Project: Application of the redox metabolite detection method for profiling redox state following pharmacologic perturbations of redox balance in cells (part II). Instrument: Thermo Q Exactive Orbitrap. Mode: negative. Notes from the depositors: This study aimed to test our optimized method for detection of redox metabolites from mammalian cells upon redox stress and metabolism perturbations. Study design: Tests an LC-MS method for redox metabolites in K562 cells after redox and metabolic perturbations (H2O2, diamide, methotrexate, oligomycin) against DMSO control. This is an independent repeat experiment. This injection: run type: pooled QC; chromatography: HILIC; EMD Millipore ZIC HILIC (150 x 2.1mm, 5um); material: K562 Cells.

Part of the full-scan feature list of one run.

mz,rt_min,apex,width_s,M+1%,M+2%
544.087,9.03,6.5e4,6,-,-
181.029,9.04,7.2e5,15,-,-
229.977,9.04,3.9e5,10,-,-
842.172,9.04,3.7e5,9,-,-
793.176,9.04,2.9e5,11,-,-
331.093,9.04,2.9e5,12,-,-
231.099,9.04,2.7e5,10,-,-
245.031,9.04,2.4e5,6,-,-
342.060,9.04,2.3e5,10,-,-
125.024,9.04,2.3e5,30,-,-
383.986,9.04,2.2e5,13,31,-
169.015,9.04,2.1e5,13,-,-
360.071,9.04,1.8e5,4,-,-
335.062,9.04,1.7e5,12,-,-
803.099,9.04,1.7e5,9,-,-
115.040,9.04,1.5e5,34,-,-
239.065,9.04,1.5e5,9,-,-
396.961,9.04,1.5e5,14,-,-
662.606,9.04,1.4e5,9,-,-
523.099,9.04,1.3e5,9,-,-
145.051,9.04,1.3e5,32,-,-
133.014,9.04,1.2e5,28,-,-
357.047,9.04,1.2e5,12,-,-
678.140,9.04,1.1e5,9,-,-
74.991,9.04,9.9e4,26,-,-
277.057,9.04,9.7e4,9,-,-
88.988,9.04,9.6e4,17,-,-
407.168,9.04,9.4e4,8,-,-
282.066,9.04,8.8e4,6,-,-
223.028,9.04,8.8e4,8,-,-
187.098,9.04,8.4e4,24,-,-
239.140,9.04,7.9e4,5,-,-
522.105,9.04,7.4e4,9,-,-
398.059,9.04,7.1e4,9,-,-
562.038,9.04,7.1e4,9,-,-
331.104,9.04,6.9e4,6,-,-
309.102,9.04,6.9e4,9,-,-
399.042,9.04,5.8e4,13,-,-
391.066,9.04,5.7e4,11,-,-
381.032,9.06,2.9e5,11,14,-
347.026,9.06,1.5e5,10,-,-
493.125,9.06,1.3e5,8,-,-
402.062,9.06,6.8e4,9,-,-
91.022,9.08,9.1e5,30,-,-
288.076,9.08,8.4e5,6,10,-
227.104,9.08,3.8e5,9,9,-
275.089,9.08,2.7e5,6,-,-
663.152,9.08,2.6e5,5,-,-
220.179,9.08,2.3e5,32,-,-
313.062,9.08,2.1e5,9,20,-
73.568,9.08,2.0e5,11,-,-
203.020,9.08,2.0e5,9,-,-
241.012,9.08,1.8e5,5,-,-
210.034,9.08,1.7e5,13,-,-
314.112,9.08,1.7e5,6,-,-
287.017,9.08,1.7e5,11,-,-
639.116,9.08,1.6e5,9,-,-
576.032,9.08,1.5e5,5,7,27
336.095,9.08,1.4e5,8,-,-
685.138,9.08,1.4e5,12,-,-
499.062,9.08,1.4e5,4,-,-
698.083,9.08,1.4e5,13,32,-
684.088,9.08,1.3e5,6,-,-
149.034,9.08,1.2e5,19,-,-
607.939,9.08,1.2e5,9,-,-
282.029,9.08,1.2e5,6,-,-
254.078,9.08,1.1e5,10,-,-
300.120,9.08,9.8e4,10,-,-
385.148,9.08,8.7e4,6,-,-
250.145,9.08,8.2e4,9,-,-
384.105,9.08,7.6e4,6,-,-
303.466,9.08,7.5e4,13,-,-
391.033,9.08,7.5e4,6,-,-
146.046,9.08,7.3e4,11,-,-
403.094,9.08,7.3e4,15,-,-
227.065,9.08,6.9e4,6,-,-
521.105,9.08,6.8e4,6,-,-
381.075,9.08,6.7e4,11,-,-
299.045,9.08,6.3e4,9,-,-
436.083,9.08,6.1e4,6,-,-
413.040,9.08,6.0e4,6,-,-
277.944,9.08,6.0e4,9,-,-
322.114,9.08,5.8e4,6,-,-
402.166,9.10,9.0e4,9,-,-
316.017,9.10,7.9e4,6,-,-
167.044,9.12,9.6e5,11,-,-
313.113,9.12,6.8e5,8,-,-
363.075,9.12,4.8e5,6,14,-
316.035,9.12,3.3e5,10,-,-
276.064,9.12,3.1e5,6,-,-
73.570,9.12,2.9e5,11,-,-
994.187,9.12,2.8e5,9,-,-
129.092,9.12,1.9e5,34,-,-
100.986,9.12,1.8e5,30,-,-
295.885,9.12,1.6e5,16,-,-
185.112,9.12,1.4e5,30,-,-
362.079,9.12,1.3e5,6,-,-
336.105,9.12,1.2e5,10,36,-
235.171,9.12,1.0e5,36,-,-
558.066,9.12,9.6e4,11,-,-
